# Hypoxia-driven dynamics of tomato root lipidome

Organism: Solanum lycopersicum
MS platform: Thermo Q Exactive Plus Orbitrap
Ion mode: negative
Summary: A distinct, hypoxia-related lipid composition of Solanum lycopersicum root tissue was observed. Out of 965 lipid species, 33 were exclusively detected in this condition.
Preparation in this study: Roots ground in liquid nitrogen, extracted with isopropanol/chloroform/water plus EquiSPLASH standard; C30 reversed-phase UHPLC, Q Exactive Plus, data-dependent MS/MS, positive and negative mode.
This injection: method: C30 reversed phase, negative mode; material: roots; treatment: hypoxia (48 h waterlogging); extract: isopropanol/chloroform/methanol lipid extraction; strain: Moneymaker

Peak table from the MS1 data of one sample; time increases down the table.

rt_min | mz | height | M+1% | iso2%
21.74 | 200.8583 | 5.0e5 | - | -
21.74 | 342.8552 | 2.5e5 | - | -
21.74 | 259.9008 | 1.7e5 | - | -
21.74 | 902.6955 | 1.4e5 | 57 | -
21.74 | 201.8585 | 1.1e5 | - | -
21.74 | 334.8549 | 1.0e5 | - | -
21.74 | 164.8945 | 9.9e4 | - | -
21.74 | 332.8268 | 9.7e4 | - | -
21.74 | 256.9064 | 9.0e4 | - | -
21.74 | 186.8873 | 8.0e4 | - | -
21.74 | 274.8958 | 8.0e4 | - | -
21.74 | 112.9975 | 7.2e4 | - | -
21.74 | 248.9603 | 7.0e4 | - | -
21.74 | 212.8490 | 6.5e4 | - | -
21.74 | 332.8556 | 6.4e4 | - | -
21.74 | 144.9283 | 6.4e4 | - | -
21.74 | 204.8820 | 6.2e4 | - | -
21.74 | 629.1272 | 5.9e4 | 54 | -
21.77 | 303.8986 | 1.4e5 | - | -
21.77 | 210.9159 | 1.2e5 | - | -
21.77 | 115.8788 | 1.0e5 | - | -
21.77 | 158.9098 | 1.0e5 | - | -
21.77 | 112.9896 | 8.4e4 | - | -
21.77 | 116.8861 | 6.6e4 | - | -
21.77 | 144.8657 | 5.6e4 | - | -
21.79 | 111.0075 | 6.2e4 | - | -
21.82 | 884.6391 | 1.9e5 | 56 | 19
21.82 | 257.8566 | 6.5e4 | - | -
21.85 | 912.6705 | 4.7e5 | 59 | 16
21.85 | 100.9246 | 3.9e5 | - | -
21.85 | 159.8929 | 1.6e5 | - | -
21.87 | 112.9802 | 1.9e5 | - | -
21.90 | 114.9327 | 4.8e5 | - | -
21.90 | 112.9449 | 2.0e5 | - | -
21.90 | 112.9977 | 8.9e4 | - | -
21.90 | 112.9908 | 6.5e4 | - | -
21.90 | 158.0813 | 6.1e4 | - | -
21.95 | 112.9883 | 2.1e5 | - | -
21.95 | 716.5974 | 8.9e4 | 51 | 37
21.95 | 743.6162 | 6.1e4 | - | -
21.98 | 680.6182 | 2.0e5 | 45 | -
21.98 | 239.0596 | 1.0e5 | - | -
21.98 | 826.5510 | 7.8e4 | 58 | -
21.98 | 165.0400 | 7.2e4 | - | -
21.98 | 313.0788 | 6.6e4 | - | -
21.98 | 838.6094 | 6.0e4 | - | -
22.01 | 988.7375 | 5.6e4 | 70 | -
22.06 | 113.0229 | 2.9e5 | - | -
22.09 | 854.6282 | 1.6e5 | - | -
22.14 | 146.9224 | 3.6e5 | - | -
22.14 | 884.6850 | 2.8e5 | 64 | 22
22.17 | 843.6359 | 1.3e5 | 70 | 17
22.25 | 855.6361 | 2.9e5 | 57 | 14
22.25 | 817.6210 | 8.5e4 | 63 | -
22.28 | 698.6311 | 1.8e5 | 42 | -
22.31 | 130.9278 | 2.5e5 | - | -
22.31 | 115.9150 | 8.5e4 | - | -
22.33 | 158.9676 | 1.1e5 | - | -
22.33 | 333.8561 | 1.0e5 | - | -
22.33 | 158.8921 | 9.2e4 | - | -
22.33 | 115.8797 | 8.1e4 | - | -
22.36 | 258.9009 | 4.6e5 | - | -
22.36 | 200.8583 | 2.3e5 | - | -
22.36 | 112.9805 | 2.0e5 | - | -
22.36 | 551.1990 | 1.9e5 | - | -
22.36 | 224.8800 | 1.8e5 | - | -
22.36 | 976.7377 | 1.5e5 | - | -
22.36 | 158.9685 | 1.0e5 | - | -
22.36 | 583.1363 | 9.8e4 | 27 | -
22.36 | 334.8549 | 8.5e4 | - | -
22.36 | 116.9238 | 6.7e4 | - | -
22.36 | 332.8555 | 6.3e4 | - | -
22.36 | 134.9265 | 6.2e4 | - | -
22.36 | 116.8861 | 5.4e4 | - | -
22.39 | 220.8771 | 3.0e5 | - | -
22.39 | 112.9452 | 2.1e5 | - | -
22.39 | 221.8785 | 1.8e5 | - | -
22.39 | 113.0238 | 1.5e5 | - | -
22.39 | 218.8775 | 1.5e5 | - | -
22.39 | 210.9160 | 1.2e5 | - | -
22.39 | 353.2125 | 1.1e5 | - | -
22.39 | 161.8930 | 1.1e5 | - | -
22.39 | 199.8505 | 9.2e4 | - | -
22.39 | 189.8883 | 8.6e4 | - | -
22.39 | 330.8573 | 8.3e4 | - | -
22.39 | 158.9108 | 7.5e4 | - | -
22.39 | 338.8578 | 5.9e4 | - | -
22.39 | 239.0671 | 5.6e4 | - | -
22.41 | 222.8779 | 4.0e5 | - | -
22.41 | 597.1890 | 3.1e5 | 48 | -
22.41 | 643.1789 | 2.9e5 | 49 | 15
22.41 | 336.8557 | 1.2e5 | - | -
22.41 | 303.8986 | 8.1e4 | - | -
22.41 | 973.5478 | 6.6e4 | 70 | -
22.41 | 778.6183 | 6.4e4 | - | -
22.41 | 335.8562 | 6.3e4 | - | -
22.41 | 201.8585 | 6.2e4 | - | -
22.41 | 200.8841 | 5.6e4 | - | -
22.44 | 437.2060 | 2.1e5 | 32 | -
22.44 | 158.8922 | 8.9e4 | - | -
22.44 | 950.7221 | 6.6e4 | 51 | -
22.49 | 332.8268 | 6.3e4 | - | -
22.52 | 138.0185 | 2.8e5 | - | -
22.52 | 127.0388 | 1.1e5 | - | -
22.52 | 158.9821 | 9.3e4 | - | -
22.55 | 145.0495 | 4.1e5 | - | -
22.55 | 113.0230 | 2.7e5 | - | -
22.55 | 176.9125 | 1.7e5 | - | -
22.55 | 888.6708 | 1.3e5 | 59 | -
22.55 | 193.9308 | 6.9e4 | - | -
22.57 | 148.9380 | 1.1e5 | - | -
22.57 | 884.6843 | 6.3e4 | 38 | -
22.60 | 976.7381 | 3.8e5 | 52 | 25
22.60 | 843.6363 | 3.3e5 | 53 | 19
22.65 | 127.0387 | 8.6e4 | - | -
22.68 | 740.6419 | 2.5e5 | 58 | 20
22.68 | 854.6190 | 1.9e5 | 61 | 15
22.68 | 698.6314 | 9.5e4 | 53 | -
22.68 | 961.5478 | 7.4e4 | 55 | -
22.71 | 146.9225 | 3.7e5 | - | -
22.71 | 808.6292 | 1.9e5 | 44 | -
22.73 | 112.9804 | 2.1e5 | - | -
22.73 | 119.9231 | 6.6e4 | - | -
22.76 | 811.6314 | 1.4e5 | - | -
22.76 | 303.8987 | 9.4e4 | - | -
22.76 | 160.9345 | 6.0e4 | - | -
22.79 | 118.9229 | 5.5e5 | - | -
22.79 | 134.8935 | 4.6e5 | - | -
22.79 | 916.7102 | 2.7e5 | 51 | -
22.79 | 765.6256 | 1.8e5 | - | -
22.79 | 259.9009 | 1.1e5 | - | -
22.79 | 159.0408 | 7.3e4 | - | -
22.79 | 212.8490 | 6.6e4 | - | -
22.79 | 236.9299 | 6.5e4 | - | -
22.79 | 180.8832 | 5.6e4 | - | -
22.79 | 144.9276 | 5.3e4 | - | -
22.81 | 114.9327 | 4.5e5 | - | -
22.81 | 112.9463 | 1.6e5 | - | -
22.81 | 136.8905 | 1.2e5 | - | -
22.81 | 186.8873 | 7.2e4 | - | -
22.81 | 483.1958 | 6.6e4 | - | -
22.81 | 116.9314 | 5.9e4 | - | -
22.84 | 147.9201 | 2.4e5 | - | -
22.84 | 158.9815 | 1.1e5 | - | -
22.84 | 664.6247 | 1.1e5 | 58 | -
22.84 | 112.9977 | 8.8e4 | - | -
22.84 | 700.6021 | 8.2e4 | - | -
22.84 | 727.6211 | 6.5e4 | - | -
22.87 | 898.6549 | 4.4e5 | 64 | 19
22.87 | 100.9447 | 6.5e4 | - | -
22.87 | 416.2276 | 5.2e4 | - | -
22.89 | 112.9806 | 1.7e5 | - | -
22.89 | 869.6518 | 1.1e5 | 81 | -
22.95 | 728.6423 | 1.4e5 | 49 | -
22.95 | 127.0388 | 9.2e4 | - | -
22.95 | 842.6193 | 8.2e4 | - | -
22.95 | 158.9899 | 6.0e4 | - | -
22.97 | 145.0495 | 3.8e5 | 10 | -
22.97 | 881.6518 | 3.2e5 | 54 | 19
22.97 | 122.0234 | 1.6e5 | - | -
22.97 | 796.6291 | 5.3e4 | 77 | -
23.00 | 158.9678 | 1.1e5 | - | -
23.00 | 115.9153 | 7.6e4 | - | -
23.00 | 193.0275 | 7.2e4 | - | -
23.03 | 133.9224 | 5.6e5 | - | -
23.03 | 117.9178 | 3.7e5 | - | -
23.03 | 100.9246 | 3.6e5 | - | -
23.03 | 884.6387 | 1.3e5 | 52 | 15
23.03 | 116.9238 | 6.7e4 | - | -
23.06 | 158.8922 | 9.7e4 | - | -
23.06 | 115.9151 | 8.4e4 | - | -
23.06 | 303.8987 | 7.6e4 | - | -
23.06 | 183.8971 | 6.6e4 | - | -
23.06 | 299.9193 | 6.1e4 | - | -
23.08 | 854.6188 | 7.3e4 | 74 | -
23.08 | 791.6416 | 5.3e4 | - | -
23.11 | 800.6180 | 2.1e5 | 53 | -
23.11 | 740.6416 | 1.3e5 | 48 | -
23.11 | 808.6289 | 1.1e5 | 47 | -
23.13 | 112.9801 | 1.9e5 | - | -
23.13 | 113.0242 | 9.3e4 | - | -
23.13 | 313.0788 | 6.1e4 | - | -
23.16 | 231.9315 | 3.4e5 | - | -
23.16 | 239.0596 | 9.7e4 | - | -
23.16 | 101.6336 | 9.3e4 | - | -
23.16 | 248.9604 | 8.4e4 | - | -
23.16 | 165.0400 | 5.4e4 | - | -
23.21 | 112.9810 | 2.0e5 | - | -
23.21 | 112.9884 | 1.8e5 | - | -
23.21 | 990.7542 | 1.1e5 | 61 | -
23.21 | 127.0388 | 9.8e4 | - | -
23.24 | 113.0230 | 2.6e5 | - | -
23.32 | 843.6359 | 7.2e4 | 56 | -
23.32 | 193.9307 | 7.0e4 | - | -
23.32 | 341.2400 | 6.8e4 | - | -
23.34 | 146.9225 | 3.8e5 | - | -
23.34 | 261.9142 | 1.4e5 | - | -
23.34 | 826.6324 | 1.0e5 | 49 | -
23.34 | 900.7144 | 9.9e4 | 62 | -
23.34 | 895.6671 | 9.6e4 | 55 | -
